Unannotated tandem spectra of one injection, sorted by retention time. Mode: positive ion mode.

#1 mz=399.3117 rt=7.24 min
strong (>30%): 399.308
medium (5-30%): 397.204 397.172 388.198 382.198 381.340 355.136 333.279 290.062 274.920 267.170 240.107 233.117 225.115 130.040 107.073 89.057
weak (<5%): 264.152

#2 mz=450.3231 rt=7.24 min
strong (>30%): 450.318 448.385 409.253 395.106 385.136 378.316 367.265 367.090 362.323 359.316 358.306 314.814 299.197 292.825 292.033 222.907 171.113 139.073

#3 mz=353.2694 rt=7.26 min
strong (>30%): 353.270 338.340 313.177
medium (5-30%): 351.323 334.297 331.300 324.655 311.180 311.064 184.168 181.158 149.101 145.099 139.110 128.108 114.099 95.085 93.067

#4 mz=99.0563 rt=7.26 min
strong (>30%): 99.057 92.142 90.953

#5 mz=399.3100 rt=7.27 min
strong (>30%): 399.305 283.261
medium (5-30%): 397.198 379.179 355.218 348.132 341.205 339.129 333.145 307.099 296.300 273.014 240.107 203.030 190.168 107.071

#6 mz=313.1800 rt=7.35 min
strong (>30%): 313.176 311.162 161.096 135.044
medium (5-30%): 305.881 255.230 242.923 239.101 204.109 203.101 177.055 175.944 163.097 162.098 161.120 146.155 137.042 136.042

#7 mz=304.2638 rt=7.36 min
strong (>30%): 283.157 241.803 219.178 193.070 191.190 189.029 162.060

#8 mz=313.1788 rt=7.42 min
strong (>30%): 313.177 311.167
medium (5-30%): 310.920 301.209 285.937 265.239 261.264 251.138 236.925 227.023 162.207 162.128 162.098 161.098 158.962 147.049 135.049 99.114

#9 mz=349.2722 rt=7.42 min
strong (>30%): 349.269 239.239
medium (5-30%): 347.175 328.677 321.312 321.259 315.224 309.977 306.736 299.190 253.048 213.041 204.114 139.106 109.118 106.067
weak (<5%): 346.108

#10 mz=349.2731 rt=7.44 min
strong (>30%): 349.271
medium (5-30%): 347.193 334.035 317.197 293.339 253.043 250.193 235.040 225.184 224.888 195.098 181.924 168.216 89.060 88.050

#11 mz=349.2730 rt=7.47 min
strong (>30%): 349.271
medium (5-30%): 333.291 331.952 322.912 320.166 259.797 254.868 244.128 235.136 226.176 201.125 156.137

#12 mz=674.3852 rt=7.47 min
strong (>30%): 385.190 384.194 381.300
medium (5-30%): 670.876 670.812 670.412 652.758 629.179 580.319 536.326 435.338 381.263 319.188 311.289 272.061 227.137 99.076 89.059

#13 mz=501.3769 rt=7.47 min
strong (>30%): 501.376
medium (5-30%): 498.366 471.178 467.266 459.202 392.371 359.229 327.287 313.176 275.118 226.955 220.937 149.072 140.067 124.115 123.040 90.927 87.043

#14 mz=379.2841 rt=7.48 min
strong (>30%): 379.281 250.089 232.077 125.094
medium (5-30%): 377.323 377.242 377.173 339.364 336.326 332.297 319.192 308.886 268.945 252.103 243.938 242.929 233.105 233.075

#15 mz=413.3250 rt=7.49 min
strong (>30%): 413.325
medium (5-30%): 411.239 411.131 397.209 375.206 367.659 346.224 339.350 304.259 267.701 233.263 233.124 223.100 203.022 196.083 165.092 161.934 141.017

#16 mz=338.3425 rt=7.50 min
strong (>30%): 338.344 321.315 321.264 241.012 238.216 235.236 207.066 167.143 151.143 135.119 135.015 125.096 109.102
medium (5-30%): 336.140 322.305 310.213 200.018 111.080

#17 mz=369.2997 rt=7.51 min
strong (>30%): 369.298
medium (5-30%): 367.140 365.807 326.891 243.159 235.132 223.207 180.840 149.976 135.137 125.096 111.115
weak (<5%): 362.263 350.329 327.823 326.230 317.187 299.183

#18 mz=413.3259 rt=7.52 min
strong (>30%): 413.324
medium (5-30%): 411.373 411.328 411.243 411.209 372.863 369.816 351.355 327.071 299.256 297.885 279.976 270.719 140.960
weak (<5%): 410.477 400.859 171.160

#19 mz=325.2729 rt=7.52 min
strong (>30%): 325.272
medium (5-30%): 323.253 322.055 318.265 282.785 273.889 267.271 258.900 233.002 231.947 224.853 219.081 149.137 137.131 133.101 124.052
weak (<5%): 298.678

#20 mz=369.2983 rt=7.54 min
strong (>30%): 369.295
medium (5-30%): 367.422 367.326 365.978 362.766 351.767 336.245 317.198 311.977 302.243 300.199 299.204 281.178 230.139 229.072 169.986 166.170 97.101

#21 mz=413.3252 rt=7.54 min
strong (>30%): 413.322
medium (5-30%): 411.384 411.228 406.269 377.333 376.323 366.865 350.344 317.194 312.269 305.192 297.833 276.946 220.925 140.130 127.831
weak (<5%): 373.278

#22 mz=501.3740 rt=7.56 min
strong (>30%): 501.379
medium (5-30%): 499.321 499.121 469.346 458.329 457.223 455.761 417.125 415.198 411.220 388.305 362.926 307.309 307.274 276.123 252.878 226.960 219.214

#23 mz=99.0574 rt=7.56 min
strong (>30%): 99.056 90.529
medium (5-30%): 96.004

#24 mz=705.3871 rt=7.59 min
strong (>30%): 703.290 672.923 661.365 641.814 573.321 503.306 502.307 430.914 417.039 402.909 362.934 319.206 294.889 237.122 228.955 158.976 133.090 90.986

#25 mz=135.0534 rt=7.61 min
strong (>30%): 135.051
medium (5-30%): 88.779

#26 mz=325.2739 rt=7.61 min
strong (>30%): 325.271 248.118
medium (5-30%): 304.196 285.283 284.825 204.831 171.136 170.053 135.056

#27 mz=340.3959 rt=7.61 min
strong (>30%): 340.394
medium (5-30%): 323.295 321.238 299.146 255.262 251.236 85.108
weak (<5%): 299.855 225.211 190.047 190.025

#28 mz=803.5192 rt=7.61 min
strong (>30%): 803.513 425.285
medium (5-30%): 787.910 774.861 762.883 760.018 739.494 657.462 618.222 568.706 553.260 376.099 369.281 351.730 282.043 226.943 197.140 74.976

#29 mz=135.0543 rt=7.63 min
strong (>30%): 135.052
medium (5-30%): 121.091 114.012 107.089 88.022

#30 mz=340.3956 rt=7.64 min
strong (>30%): 340.394
medium (5-30%): 338.397 338.199 302.796 297.984 240.234 196.180 152.135 98.918 96.909
weak (<5%): 325.390

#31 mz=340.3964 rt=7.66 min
strong (>30%): 340.394
medium (5-30%): 338.343 325.329 305.314 280.265 254.322 254.246 248.933 248.005 243.152 173.007 149.130 107.081 84.910

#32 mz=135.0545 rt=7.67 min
strong (>30%): 135.052
medium (5-30%): 115.966 110.042

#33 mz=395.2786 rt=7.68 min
strong (>30%): 395.278
medium (5-30%): 393.246 384.960 353.283 348.369 326.280 325.278 281.208 243.938 229.183 223.055 213.994 149.135

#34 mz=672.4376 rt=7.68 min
strong (>30%): 672.437 669.999 669.330 632.125 630.921 468.880 395.288 391.332 379.672 352.820 291.181 283.256 232.128 221.117 184.882 177.109 175.904 133.087

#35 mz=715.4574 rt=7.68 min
strong (>30%): 715.456 692.376 360.334
medium (5-30%): 679.422 678.401 647.464 582.711 580.754 576.310 453.775 439.885 395.173 387.153 380.249 345.169 283.310 276.936 252.874

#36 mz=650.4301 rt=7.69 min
strong (>30%): 650.423 648.476 648.425 647.471 90.978
medium (5-30%): 647.422 638.728 637.161 631.385 584.503 560.332 408.782 407.436 297.191 284.272 268.091 188.952 133.087

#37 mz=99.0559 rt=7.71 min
strong (>30%): 99.053 97.028

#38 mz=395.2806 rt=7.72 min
strong (>30%): 392.670 374.207 373.177 367.192 355.173 354.289 353.335 351.185 319.244 316.843 314.165 295.188 232.146 187.019 140.991 131.003 127.103 91.057

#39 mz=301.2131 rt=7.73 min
strong (>30%): 301.209 258.257 242.090
medium (5-30%): 276.260 259.245 244.880 239.236

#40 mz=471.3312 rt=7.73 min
strong (>30%): 469.693 469.359 468.293 457.285 415.131 406.336 406.318 405.255 384.340 362.345 335.305 322.051 297.270 195.006 193.047 133.092 131.833 126.047

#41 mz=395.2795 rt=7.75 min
strong (>30%): 395.276
medium (5-30%): 374.204 369.211 353.284 351.185 350.356 350.191 349.198 333.174 267.160 259.085 229.180 224.901 200.029 185.052 181.048 176.985 173.017

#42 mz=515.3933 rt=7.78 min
strong (>30%): 515.393
medium (5-30%): 512.390 488.319 449.131 423.084 401.134 395.221 330.175 258.254 250.177 241.753 239.236 230.202 226.948 207.129 201.150 177.091 81.074

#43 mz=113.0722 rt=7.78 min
strong (>30%): 113.073 86.060

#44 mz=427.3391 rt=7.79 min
strong (>30%): 427.337 362.937 226.956
medium (5-30%): 425.312 425.284 425.230 424.697 399.248 393.451 379.269 370.317 338.357 288.921 244.267 222.049 205.213 172.095 133.083

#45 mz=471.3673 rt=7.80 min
strong (>30%): 471.366
medium (5-30%): 469.349 469.306 468.350 466.394 464.321 459.913 455.170 439.518 410.312 362.831 360.320 334.308 310.307 272.161 219.034 200.947 189.048

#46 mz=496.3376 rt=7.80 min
strong (>30%): 496.331 226.957
medium (5-30%): 485.304 477.311 451.038 450.249 443.346 413.371 371.274 366.271 337.227 323.098 277.101 270.045 254.246 243.161 226.984 166.095

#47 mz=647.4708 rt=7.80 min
strong (>30%): 647.466
medium (5-30%): 635.610 627.254 598.327 546.767 502.792 409.293 363.934 351.282 291.218 263.952 255.144 251.125 240.928 188.097 173.122 158.963 133.094

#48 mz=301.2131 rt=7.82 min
strong (>30%): 301.213 286.274 282.290 258.255 258.177 257.253 238.225 226.209 220.050 184.887
medium (5-30%): 299.242 259.252

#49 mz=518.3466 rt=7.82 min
strong (>30%): 518.344 515.387
medium (5-30%): 516.449 516.402 516.323 516.278 507.875 507.364 498.391 487.330 431.173 381.297 352.778 284.896 277.118 225.112 199.130 195.128

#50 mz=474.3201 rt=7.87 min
strong (>30%): 474.318 472.365 406.332
medium (5-30%): 472.330 471.367 444.234 430.315 397.351 390.310 360.325 351.204 254.138 250.190 177.107 155.098 102.070 90.062 89.072

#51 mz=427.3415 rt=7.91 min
strong (>30%): 427.336 338.348 319.302
medium (5-30%): 425.288 369.258 366.374 339.349 316.228 282.782 226.954 191.171 184.201 181.174 164.150 95.085

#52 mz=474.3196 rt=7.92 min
strong (>30%): 474.317 472.365 472.319 439.347 407.335 406.332
medium (5-30%): 471.386 429.276 410.239 408.332 367.811 357.765 351.200 329.092 229.201 200.964 137.005 105.952

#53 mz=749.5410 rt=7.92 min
strong (>30%): 749.540
medium (5-30%): 747.977 747.112 745.840 740.863 740.164 731.279 406.330 386.191 365.138 363.282 226.956 147.044 90.974
weak (<5%): 732.027 724.449 665.534 252.880

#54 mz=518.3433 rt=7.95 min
strong (>30%): 518.339 516.347 515.384 494.996 471.260 460.281 217.022 198.185 90.999 90.984
medium (5-30%): 516.403 515.691 515.330 475.232 407.822 407.312 243.940 158.991

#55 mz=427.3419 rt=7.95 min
strong (>30%): 427.336 372.287 339.221 226.953 113.116
medium (5-30%): 425.337 413.319 410.820 407.320 385.004 384.352 382.331 340.221 338.340 327.215 299.125 288.911 184.182

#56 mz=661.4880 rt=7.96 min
strong (>30%): 661.484
medium (5-30%): 278.148 277.172 277.045
weak (<5%): 659.443 641.395 610.398 575.231 549.351 537.150 432.417 406.329 382.300 335.232 311.194 263.115 166.092 115.138

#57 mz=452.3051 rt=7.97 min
strong (>30%): 452.299 450.333 404.303 387.137 368.226 330.840 179.121 177.112
medium (5-30%): 413.270 383.218 382.296 381.293 360.315 337.863 320.860 260.024 237.124 90.985

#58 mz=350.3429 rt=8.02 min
strong (>30%): 350.339 335.330 335.290 311.130 307.036 292.135 283.320 266.248 191.181 175.158 113.137 113.056 97.100 76.002
medium (5-30%): 333.304

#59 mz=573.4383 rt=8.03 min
strong (>30%): 573.431
weak (<5%): 571.516 570.880 570.330 547.837 511.404 497.485 482.002 468.496 382.844 382.335 371.163 314.208 263.132 259.034 244.911 210.188 155.102

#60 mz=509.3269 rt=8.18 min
strong (>30%): 509.322
medium (5-30%): 507.365 502.672 502.025 493.263 425.333 283.178 279.823 267.076 113.131 83.089
weak (<5%): 507.316 506.389 420.213 401.257 367.799 276.135 118.096

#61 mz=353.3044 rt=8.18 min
strong (>30%): 351.246 338.031 335.298 332.322 331.303 317.205 313.285 311.131 308.292 307.242 276.251 273.110 263.200 226.953 144.106 133.977 113.082 113.040

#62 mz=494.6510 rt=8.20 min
strong (>30%): 484.345 453.347 450.282 429.279 425.312 407.343 383.299 360.323 326.165 271.033 210.116 188.101 158.955 152.896 90.075

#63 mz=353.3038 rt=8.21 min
strong (>30%): 353.302 331.296
medium (5-30%): 351.200 332.303 332.165 265.242 264.242 245.244 225.223 218.916 155.122 131.085 127.088 111.113 99.082 99.062 90.976 77.007

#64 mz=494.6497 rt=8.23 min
strong (>30%): 492.356 451.296 424.310 423.311 402.318 353.197 340.192 313.285 298.936 292.234 232.128 226.968 226.948 212.142 188.114 181.089 141.161 90.978

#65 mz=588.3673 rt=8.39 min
strong (>30%): 555.373 554.875 554.372
medium (5-30%): 586.719 585.376 584.876 554.531 554.467 554.290 554.248 516.848 441.320 357.223 314.251 254.145 232.130 182.889 153.157

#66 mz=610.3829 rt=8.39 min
strong (>30%): 577.387 576.888 576.387
medium (5-30%): 607.892 607.401 606.881 578.409 577.898 569.931 560.248 510.848 419.260 406.314 380.797 336.755 329.244 254.135 144.078

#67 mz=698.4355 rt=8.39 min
strong (>30%): 665.442 664.938 664.435
medium (5-30%): 696.431 695.931 666.432 665.926 665.259 663.832 620.936 610.896 430.901 277.148 265.143 243.941 226.945 200.953 188.098

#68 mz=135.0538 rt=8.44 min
strong (>30%): 135.052 89.342 79.051

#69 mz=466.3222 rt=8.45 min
strong (>30%): 466.319
medium (5-30%): 455.832
weak (<5%): 464.328 464.223 462.707 455.319 352.861 329.181 299.204 285.178 284.872 256.869 243.156 199.122 199.088 187.062 133.085 128.861

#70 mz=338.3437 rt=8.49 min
strong (>30%): 338.347 191.179 81.071
medium (5-30%): 322.327 321.329 304.297 296.301 283.280 273.143 252.309 244.971 157.143 153.157 129.995 124.119 111.113 97.103 86.061

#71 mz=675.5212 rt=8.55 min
strong (>30%): 675.515
medium (5-30%): 671.670 642.404 576.388 434.874 431.905 430.922 406.339 404.935 338.332 335.131 299.167 294.247 288.925 263.132 244.902 226.951 155.001

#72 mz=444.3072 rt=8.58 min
strong (>30%): 442.418 442.210 441.314 401.307 389.298 265.257 264.929 226.943 215.178 177.112 149.138 137.166 135.050
medium (5-30%): 247.171

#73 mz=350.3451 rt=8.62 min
strong (>30%): 312.332 304.311 277.260 261.258 151.060 121.100 107.094
medium (5-30%): 291.242

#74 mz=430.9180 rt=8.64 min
strong (>30%): 362.921 226.950 158.963
medium (5-30%): 400.776 400.263 388.356 388.321 309.268 295.087 294.935 292.227 276.943 268.254 210.192 197.973 197.232 186.112 90.977

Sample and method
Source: Homo sapiens
Instrument: maXis
Extract: ethanol-water (1:1)
Clinical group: healthy
Method: C18 reverse phase, ESI positive, maXis
Material: hand skin swab
Project: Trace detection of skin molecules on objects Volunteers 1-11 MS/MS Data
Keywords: proteomics
Accession: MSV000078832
